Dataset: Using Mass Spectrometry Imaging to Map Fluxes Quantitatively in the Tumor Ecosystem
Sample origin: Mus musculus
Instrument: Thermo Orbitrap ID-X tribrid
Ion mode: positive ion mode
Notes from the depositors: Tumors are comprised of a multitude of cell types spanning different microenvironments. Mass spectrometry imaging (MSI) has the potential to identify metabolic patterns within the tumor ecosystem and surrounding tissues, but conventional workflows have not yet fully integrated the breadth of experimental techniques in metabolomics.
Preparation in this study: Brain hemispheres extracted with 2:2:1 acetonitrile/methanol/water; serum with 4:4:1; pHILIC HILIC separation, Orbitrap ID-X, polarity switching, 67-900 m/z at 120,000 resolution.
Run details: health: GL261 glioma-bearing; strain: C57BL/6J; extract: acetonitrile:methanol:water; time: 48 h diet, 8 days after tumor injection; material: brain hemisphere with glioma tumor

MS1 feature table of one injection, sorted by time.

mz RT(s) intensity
100.024 542 5.9e3
100.112 542 5.3e3
72.081 542 5.2e3
104.099 544 2.9e4
104.114 544 2.5e4
340.019 544 1.8e4
178.975 544 1.5e4
93.040 544 1.1e4
97.991 544 1.1e4
188.070 544 6.8e3
116.071 544 6.7e3
123.040 544 5.6e3
104.074 544 5.0e3
173.476 546 2.4e4
726.845 546 1.9e4
612.812 546 1.0e4
770.765 546 9.7e3
598.068 546 9.4e3
123.964 546 9.3e3
614.772 546 8.9e3
100.076 546 8.7e3
102.055 546 7.5e3
104.425 546 7.4e3
173.478 548 5.1e4
136.062 548 2.3e4
202.180 548 1.8e4
80.049 548 1.8e4
145.134 548 1.5e4
83.060 548 1.3e4
405.009 548 1.2e4
406.146 548 1.2e4
750.791 548 1.1e4
116.143 548 7.2e3
123.080 548 6.9e3
96.044 548 4.1e3
98.984 549 3.8e4
104.116 549 1.3e4
104.117 549 1.3e4
88.076 549 1.2e4
104.090 549 8.5e3
90.055 549 7.2e3
104.093 549 6.9e3
104.123 549 6.2e3
563.978 549 5.7e3
123.100 549 5.6e3
104.100 551 1.5e4
104.071 551 1.5e4
106.052 551 8.8e3
141.051 551 7.9e3
104.120 551 7.3e3
199.180 551 5.0e3
341.003 553 6.3e4
126.102 553 2.7e4
109.076 553 2.4e4
131.118 553 1.5e4
516.967 553 1.2e4
115.087 553 9.0e3
699.962 553 7.6e3
122.071 553 5.4e3
87.044 555 1.2e4
93.040 555 9.9e3
714.642 555 9.0e3
139.018 555 6.8e3
84.044 555 4.9e3
100.024 555 4.2e3
234.077 557 4.0e3
212.092 559 5.7e4
236.934 559 6.7e3
158.154 559 6.4e3
529.903 559 3.3e3
126.103 561 4.3e4
109.076 561 3.0e4
83.060 561 9.0e3
164.128 561 6.0e3
132.102 561 6.0e3
188.070 561 5.4e3
279.959 561 3.3e3
257.973 561 2.4e3
105.045 563 1.6e4
121.966 563 1.5e4
152.070 563 8.9e3
132.056 563 4.4e3
124.087 563 3.5e3
90.091 565 1.5e4
104.037 565 1.4e4
93.040 565 1.2e4
280.994 565 6.0e3
134.118 565 5.8e3
95.060 565 5.6e3
116.143 565 5.5e3
175.144 567 1.2e4
131.118 567 8.0e3
86.060 567 7.7e3
147.076 567 7.3e3
139.123 567 6.8e3
111.055 567 4.9e3
137.046 567 3.7e3
130.050 569 1.0e4
190.107 569 1.0e4
93.045 569 7.7e3
100.076 569 6.8e3
116.071 569 6.4e3
123.080 569 5.5e3
150.055 569 3.7e3
118.086 569 3.3e3
120.065 569 2.9e3
152.071 571 1.8e4
130.159 571 1.2e4
792.747 571 8.5e3
132.102 571 6.6e3
853.613 571 4.7e3
528.887 571 2.7e3
203.183 571 2.4e3
132.077 573 6.7e4
81.045 573 6.1e4
80.049 573 1.8e4
178.975 573 1.4e4
177.974 573 1.2e4
87.044 573 1.0e4
202.228 573 6.3e3
97.991 573 5.2e3
89.060 573 4.8e3
126.055 573 3.9e3
203.150 574 6.0e4
147.076 574 7.0e3
166.086 574 5.7e3
212.092 576 4.8e4
157.028 576 5.2e3
374.910 576 4.7e3
86.060 578 7.6e3
95.060 578 5.5e3
91.054 578 3.9e3
236.938 580 7.0e4
79.042 580 6.7e4
110.071 580 2.6e4
138.091 580 1.8e4
104.037 580 1.4e4
121.086 580 1.0e4
357.250 580 1.0e4
115.087 580 8.1e3
179.128 580 7.0e3
100.076 580 6.8e3
369.250 580 6.8e3
188.070 580 3.8e3
154.123 580 3.7e3
92.032 580 3.1e3
124.039 580 3.1e3
78.009 580 2.7e3
418.869 580 2.5e3
198.149 580 2.3e3
203.147 582 1.0e4
131.118 582 9.1e3
103.075 582 7.7e3
123.100 582 6.6e3
132.102 582 5.8e3
125.071 582 3.8e3
125.107 582 3.6e3
90.021 582 2.8e3
83.060 584 9.5e3
110.060 584 3.5e3
147.113 584 3.2e3
92.036 586 4.4e4
306.082 586 2.2e4
87.044 586 1.0e4
164.128 586 9.3e3
123.964 586 9.0e3
191.091 586 5.3e3
111.092 586 5.2e3
328.064 586 3.9e3
656.776 586 3.1e3
84.080 586 2.8e3
471.885 586 2.8e3
82.048 586 2.7e3
130.086 588 7.9e3
116.143 588 7.3e3
100.112 588 4.9e3
237.937 588 4.6e3
97.991 588 4.1e3
390.891 588 2.6e3
212.092 590 4.0e4
130.050 590 9.1e3
83.060 590 8.3e3
214.927 590 5.7e3
199.180 590 5.2e3
276.144 590 5.0e3
352.922 590 4.7e3
714.559 590 4.2e3
344.059 592 2.8e4
304.066 592 2.0e4
254.949 592 1.9e4
367.135 592 1.2e4
145.134 592 1.2e4
158.154 592 8.2e3
276.071 592 8.1e3
286.056 592 6.9e3
258.061 592 6.4e3
88.076 592 4.9e3
173.081 592 3.8e3
96.044 592 3.7e3
138.066 592 3.3e3
